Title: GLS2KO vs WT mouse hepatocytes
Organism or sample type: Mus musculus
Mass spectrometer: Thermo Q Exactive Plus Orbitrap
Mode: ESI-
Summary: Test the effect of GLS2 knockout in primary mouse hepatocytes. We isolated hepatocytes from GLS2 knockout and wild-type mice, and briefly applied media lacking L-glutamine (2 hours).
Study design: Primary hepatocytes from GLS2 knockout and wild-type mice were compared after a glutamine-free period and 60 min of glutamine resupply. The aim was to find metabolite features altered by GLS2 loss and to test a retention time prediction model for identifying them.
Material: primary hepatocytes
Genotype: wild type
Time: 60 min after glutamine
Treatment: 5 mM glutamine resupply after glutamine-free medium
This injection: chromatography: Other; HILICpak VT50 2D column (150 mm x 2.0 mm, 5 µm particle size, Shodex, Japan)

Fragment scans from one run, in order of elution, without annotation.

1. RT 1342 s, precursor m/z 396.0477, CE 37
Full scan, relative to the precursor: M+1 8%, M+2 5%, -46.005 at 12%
85.9903: 151, 98.9492: 166, 110.8884: 153, 126.9049: 220, 142.1159: 155, 328.0597: 859,
350.0421: 1000

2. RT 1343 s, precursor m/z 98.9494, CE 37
82.9544: 44, 98.9494: 1000

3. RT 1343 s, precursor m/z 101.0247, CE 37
84.9514: 1000

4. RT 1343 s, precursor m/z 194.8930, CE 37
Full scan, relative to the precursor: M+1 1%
126.9055: 1000, 194.8934: 34

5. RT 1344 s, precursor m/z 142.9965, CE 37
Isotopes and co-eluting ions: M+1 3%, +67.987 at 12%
55.4930: 79, 68.7597: 79, 71.2907: 240, 71.2947: 286, 75.0090: 1000, 82.9614: 71,
83.0051: 73

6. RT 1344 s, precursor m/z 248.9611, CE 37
98.9494: 1000, 112.9859: 118, 126.9055: 104

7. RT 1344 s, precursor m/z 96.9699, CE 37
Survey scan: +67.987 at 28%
78.9593: 1000, 96.9698: 116

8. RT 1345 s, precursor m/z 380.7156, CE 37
126.9054: 1000, 380.7163: 113

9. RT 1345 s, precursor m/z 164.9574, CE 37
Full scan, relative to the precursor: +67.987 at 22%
78.9593: 465, 96.9699: 1000, 121.0301: 77

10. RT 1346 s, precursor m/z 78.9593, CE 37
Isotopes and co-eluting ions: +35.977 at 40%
78.8862: 6, 78.9193: 12, 78.9594: 1000, 79.0307: 6

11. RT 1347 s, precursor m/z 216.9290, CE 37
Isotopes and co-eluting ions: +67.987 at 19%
78.9593: 602, 96.9699: 1000, 198.9190: 130

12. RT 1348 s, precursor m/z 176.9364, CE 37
78.9593: 1000, 158.9259: 217, 176.9365: 225

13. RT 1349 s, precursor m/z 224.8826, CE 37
126.9054: 1000

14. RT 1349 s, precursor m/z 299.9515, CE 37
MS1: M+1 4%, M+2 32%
98.9494: 1000, 126.9055: 46

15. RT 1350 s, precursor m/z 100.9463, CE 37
70.8643: 13, 84.9515: 43, 100.9465: 1000

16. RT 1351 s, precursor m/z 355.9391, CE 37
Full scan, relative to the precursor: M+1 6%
71.3237: 33, 126.9054: 1000

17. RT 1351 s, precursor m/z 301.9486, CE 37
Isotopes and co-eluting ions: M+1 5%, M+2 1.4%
100.9464: 1000

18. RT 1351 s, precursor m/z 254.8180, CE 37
126.9055: 1000, 254.8184: 113

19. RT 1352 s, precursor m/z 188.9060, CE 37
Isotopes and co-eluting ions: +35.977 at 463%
51.1150: 377, 55.8007: 330, 56.7451: 382, 71.1820: 1000, 71.1859: 911, 94.7819: 400,
104.4758: 407, 126.9053: 872

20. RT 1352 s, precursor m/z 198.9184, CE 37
78.9593: 1000, 198.9190: 42

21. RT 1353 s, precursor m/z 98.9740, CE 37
80.9634: 184, 82.9544: 1000

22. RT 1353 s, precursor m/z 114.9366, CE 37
72.1995: 32, 87.3098: 23, 95.2970: 19, 111.0506: 20, 114.9364: 1000

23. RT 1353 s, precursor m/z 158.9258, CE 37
57.1515: 24, 78.9593: 771, 93.2777: 25, 94.5671: 24, 138.6889: 25, 158.9258: 1000

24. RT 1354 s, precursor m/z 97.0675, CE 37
78.9593: 1000

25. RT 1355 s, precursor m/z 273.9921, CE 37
77.8546: 100, 88.3040: 105, 96.1959: 104, 98.9495: 979, 100.9462: 1000, 107.1917: 125,
206.5211: 106

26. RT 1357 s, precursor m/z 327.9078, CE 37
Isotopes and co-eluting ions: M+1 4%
126.9054: 1000

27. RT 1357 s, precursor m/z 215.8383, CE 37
126.9054: 538, 215.8385: 1000

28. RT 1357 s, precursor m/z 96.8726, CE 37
78.9593: 1000

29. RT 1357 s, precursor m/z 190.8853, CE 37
62.2442: 17, 63.8172: 19, 71.9577: 71, 89.1971: 18, 101.6510: 20, 125.2486: 22,
174.8899: 222, 190.8854: 1000

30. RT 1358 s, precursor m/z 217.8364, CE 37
62.3609: 25, 66.7642: 23, 71.1219: 146, 72.4738: 30, 72.7373: 23, 76.5737: 27,
97.3893: 36, 120.2745: 24, 126.9054: 510, 217.8365: 1000

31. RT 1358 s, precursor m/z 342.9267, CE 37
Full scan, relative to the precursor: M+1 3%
78.9593: 34, 126.9054: 1000

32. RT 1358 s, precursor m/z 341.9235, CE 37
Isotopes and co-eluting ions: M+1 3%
126.9054: 1000

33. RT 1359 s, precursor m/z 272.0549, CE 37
98.9494: 1000, 102.0563: 624, 117.1277: 46, 174.0779: 526

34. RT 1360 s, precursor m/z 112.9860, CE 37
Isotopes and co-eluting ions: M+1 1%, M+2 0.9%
50.6199: 94, 54.3034: 100, 63.9081: 100, 68.9959: 1000, 72.4084: 104, 84.3712: 115,
99.5137: 99

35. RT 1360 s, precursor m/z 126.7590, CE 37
126.9054: 1000, 127.0491: 9

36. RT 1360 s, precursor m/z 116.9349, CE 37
56.5608: 43, 57.7902: 54, 62.8240: 47, 67.9650: 60, 73.0298: 294, 96.4557: 51,
100.6608: 48, 116.9351: 1000

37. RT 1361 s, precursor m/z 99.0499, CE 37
80.9636: 196, 82.9544: 1000

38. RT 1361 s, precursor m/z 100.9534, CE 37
84.9515: 1000

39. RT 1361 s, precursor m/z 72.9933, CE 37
50.6366: 603, 51.7527: 469, 72.9933: 1000

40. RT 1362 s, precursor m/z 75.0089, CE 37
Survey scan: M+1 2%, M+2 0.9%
72.9933: 84, 75.0090: 1000

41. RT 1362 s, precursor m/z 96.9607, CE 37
78.9593: 1000

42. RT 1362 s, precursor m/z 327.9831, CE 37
126.9053: 1000

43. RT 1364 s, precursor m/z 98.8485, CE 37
80.9636: 163, 82.9544: 1000

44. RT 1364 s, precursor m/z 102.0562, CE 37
75.4063: 897, 76.8521: 1000

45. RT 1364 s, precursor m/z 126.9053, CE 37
126.9054: 1000

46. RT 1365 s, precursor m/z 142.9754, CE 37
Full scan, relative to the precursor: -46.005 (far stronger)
59.2401: 812, 72.6632: 1000, 74.7109: 875, 78.6209: 837, 141.4704: 797

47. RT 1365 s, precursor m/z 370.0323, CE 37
55.0570: 40, 91.9531: 45, 102.0563: 316, 126.9055: 1000, 174.0782: 342, 179.0200: 46,
363.3186: 43

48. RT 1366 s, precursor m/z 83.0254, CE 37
63.5308: 121, 74.8429: 117, 83.0256: 1000

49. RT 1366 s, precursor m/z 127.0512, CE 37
126.9054: 1000

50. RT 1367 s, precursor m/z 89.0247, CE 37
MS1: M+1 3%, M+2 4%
55.1970: 556, 89.0245: 1000

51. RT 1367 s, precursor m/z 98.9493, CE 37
82.9545: 46, 98.9494: 1000

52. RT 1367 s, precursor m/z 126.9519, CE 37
126.9054: 1000, 127.0487: 8

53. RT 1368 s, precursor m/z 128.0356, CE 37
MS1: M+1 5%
50.8229: 170, 53.0810: 183, 54.7848: 206, 56.8886: 180, 63.5995: 186, 128.0358: 1000

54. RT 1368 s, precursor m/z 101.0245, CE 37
84.9514: 1000

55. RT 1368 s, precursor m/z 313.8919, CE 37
98.9493: 1000, 126.9055: 342

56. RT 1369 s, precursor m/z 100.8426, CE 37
84.9514: 1000

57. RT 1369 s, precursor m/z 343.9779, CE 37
62.0361: 223, 88.0700: 214, 98.9496: 1000, 100.0867: 211, 108.0079: 219, 126.9054: 534,
130.0611: 250

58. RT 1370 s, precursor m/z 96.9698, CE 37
78.9593: 1000, 96.9699: 132

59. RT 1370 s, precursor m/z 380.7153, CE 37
126.9053: 1000, 380.7157: 113

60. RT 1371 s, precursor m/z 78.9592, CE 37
78.9593: 1000
